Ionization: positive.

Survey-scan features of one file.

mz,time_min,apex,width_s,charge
290.609,13.50,1.2e1,5,-
438.364,13.50,4.1e0,4,-
102.128,13.51,7.5e0,5,-
153.956,13.51,7.1e0,6,-
102.033,13.51,4.1e0,6,-
108.021,13.51,4.1e0,4,-
101.964,13.51,4.1e0,5,-
101.070,13.52,1.4e1,11,-
102.510,13.52,7.1e0,6,-
391.818,13.52,4.1e0,3,-
428.341,13.52,2.0e0,4,-
747.564,13.53,3.0e0,5,-
425.206,13.53,3.0e0,5,-
163.986,13.53,3.0e0,6,-
180.002,13.53,3.0e0,4,-
140.995,13.54,3.4e1,11,-
114.016,13.54,9.1e0,6,-
144.983,13.54,8.1e0,7,-
182.195,13.54,7.1e0,6,-
176.948,13.54,2.0e0,3,-
113.018,13.55,2.7e1,18,-
137.966,13.55,1.4e1,4,-
101.075,13.55,1.0e1,5,-
183.968,13.55,8.4e0,4,-
114.514,13.55,2.0e0,4,-
108.965,13.56,6.1e0,4,-
581.211,13.56,2.0e0,4,-
532.393,13.56,3.0e0,4,-
187.975,13.57,6.1e0,4,-
147.954,13.57,5.1e0,5,-
588.554,13.57,4.1e0,4,-
463.129,13.57,3.0e0,2,-
100.010,13.58,1.6e1,3,-
111.724,13.58,6.1e0,4,-
437.219,13.58,2.0e0,4,-
286.909,13.59,7.1e0,4,-
113.517,13.59,6.1e0,5,-
140.956,13.60,1.4e1,3,-
128.958,13.60,1.1e1,7,-
250.875,13.60,4.1e0,4,-
126.967,13.60,4.1e0,3,-
443.843,13.60,2.0e0,3,-
312.262,13.61,1.9e1,4,-
125.971,13.61,1.0e1,4,-
102.131,13.61,1.0e1,4,-
101.008,13.61,9.1e0,5,-
639.130,13.62,8.1e0,6,-
286.909,13.62,7.1e0,4,-
122.962,13.62,4.1e0,5,-
257.912,13.62,3.0e0,5,-
539.190,13.63,2.1e1,7,-
186.977,13.64,3.1e1,4,-
182.965,13.64,3.1e1,5,-
110.016,13.64,1.9e1,6,-
149.954,13.64,6.1e0,3,-
166.958,13.65,2.0e0,5,-
114.021,13.66,1.1e1,8,-
101.067,13.67,1.1e1,5,-
112.969,13.67,7.1e0,4,-
506.236,13.67,5.8e0,5,-
169.986,13.67,4.1e0,4,-
645.540,13.67,2.0e0,5,-
466.273,13.67,8.1e0,4,-
111.837,13.67,3.0e0,4,-
114.514,13.67,2.0e0,3,-
270.092,13.68,1.1e1,3,-
102.129,13.68,1.0e1,9,-
257.899,13.68,6.1e0,5,-
607.161,13.68,4.1e0,3,-
839.537,13.68,2.0e0,4,-
117.958,13.69,1.1e1,5,-
302.983,13.69,1.1e1,6,-
149.026,13.69,7.1e0,7,-
160.984,13.69,5.1e0,6,-
704.582,13.69,2.0e0,4,-
113.015,13.70,2.8e1,23,-
284.918,13.70,1.6e1,5,-
115.962,13.71,3.6e1,4,-
137.962,13.72,8.1e0,4,-
795.525,13.72,6.1e0,4,-
130.969,13.72,5.1e0,6,-
849.610,13.72,3.0e0,4,-
115.966,13.72,2.6e1,15,-
110.021,13.72,1.8e1,5,-
312.267,13.72,1.6e1,4,-
286.911,13.72,9.2e0,4,-
526.426,13.72,7.1e0,4,-
532.486,13.72,4.1e0,5,-
355.294,13.72,3.0e0,4,-
241.885,13.73,2.7e1,6,-
154.968,13.73,1.4e1,3,-
161.970,13.73,7.1e0,6,-
171.144,13.73,4.1e0,5,-
151.986,13.73,3.0e0,2,-
223.996,13.75,1.8e1,4,-
156.989,13.75,8.8e0,4,-
114.016,13.75,8.8e0,15,-
112.375,13.75,4.1e0,5,-
141.958,13.76,1.8e1,5,-
137.968,13.76,1.2e1,4,-
